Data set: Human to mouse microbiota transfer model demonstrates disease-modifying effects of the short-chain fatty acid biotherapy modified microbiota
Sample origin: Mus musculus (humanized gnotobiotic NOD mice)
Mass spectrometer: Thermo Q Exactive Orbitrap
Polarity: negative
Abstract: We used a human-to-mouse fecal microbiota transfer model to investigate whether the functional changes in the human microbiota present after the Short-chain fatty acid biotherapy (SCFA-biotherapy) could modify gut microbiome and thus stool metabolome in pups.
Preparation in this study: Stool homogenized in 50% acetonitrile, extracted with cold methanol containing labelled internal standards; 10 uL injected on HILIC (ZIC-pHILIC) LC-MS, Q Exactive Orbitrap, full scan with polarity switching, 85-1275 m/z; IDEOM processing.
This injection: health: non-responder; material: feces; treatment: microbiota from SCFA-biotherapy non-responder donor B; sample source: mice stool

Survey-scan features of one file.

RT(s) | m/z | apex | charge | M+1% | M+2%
737 | 87.0086 | 2.9e5 | - | - | -
737 | 207.0079 | 2.6e5 | - | - | -
737 | 373.2083 | 2.5e5 | - | - | -
738 | 181.0175 | 5.5e5 | - | - | -
738 | 258.0613 | 4.5e5 | - | - | -
738 | 333.1461 | 3.4e5 | - | - | -
738 | 261.0971 | 3.2e5 | - | - | -
738 | 272.1249 | 2.7e5 | - | - | -
739 | 205.0828 | 6.1e5 | - | - | -
739 | 268.0131 | 3.4e5 | - | - | -
739 | 284.0552 | 3.2e5 | - | - | -
740 | 94.9804 | 1.9e6 | - | - | -
740 | 239.1147 | 1.0e6 | - | - | -
740 | 381.0278 | 8.2e5 | - | - | -
740 | 386.2400 | 6.4e5 | - | - | -
740 | 387.1120 | 3.3e5 | - | - | -
740 | 111.0199 | 2.9e5 | - | - | -
740 | 247.0933 | 2.6e5 | - | - | -
740 | 248.0593 | 2.5e5 | - | - | -
741 | 275.0769 | 2.0e6 | 1 | 14 | -
741 | 122.0854 | 1.4e6 | - | - | -
741 | 216.0986 | 1.1e6 | - | - | -
741 | 188.0926 | 6.3e5 | - | - | -
741 | 387.1409 | 5.0e5 | - | - | -
741 | 195.0297 | 3.1e5 | - | - | -
741 | 234.0615 | 2.8e5 | - | - | -
741 | 226.0345 | 2.6e5 | - | - | -
742 | 160.0614 | 1.4e6 | - | - | -
742 | 397.1601 | 8.5e5 | - | - | -
742 | 289.1045 | 5.1e5 | - | - | -
742 | 383.0248 | 4.3e5 | - | - | -
742 | 334.8959 | 3.6e5 | - | - | -
742 | 173.0930 | 3.3e5 | - | - | -
742 | 344.0803 | 2.6e5 | - | - | -
743 | 511.0849 | 2.5e6 | 1 | 19 | -
743 | 219.0314 | 5.5e5 | - | - | -
743 | 152.9862 | 3.5e5 | - | - | -
743 | 180.9580 | 2.6e5 | - | - | -
744 | 263.0564 | 1.3e6 | - | - | -
744 | 254.0783 | 1.3e6 | - | - | -
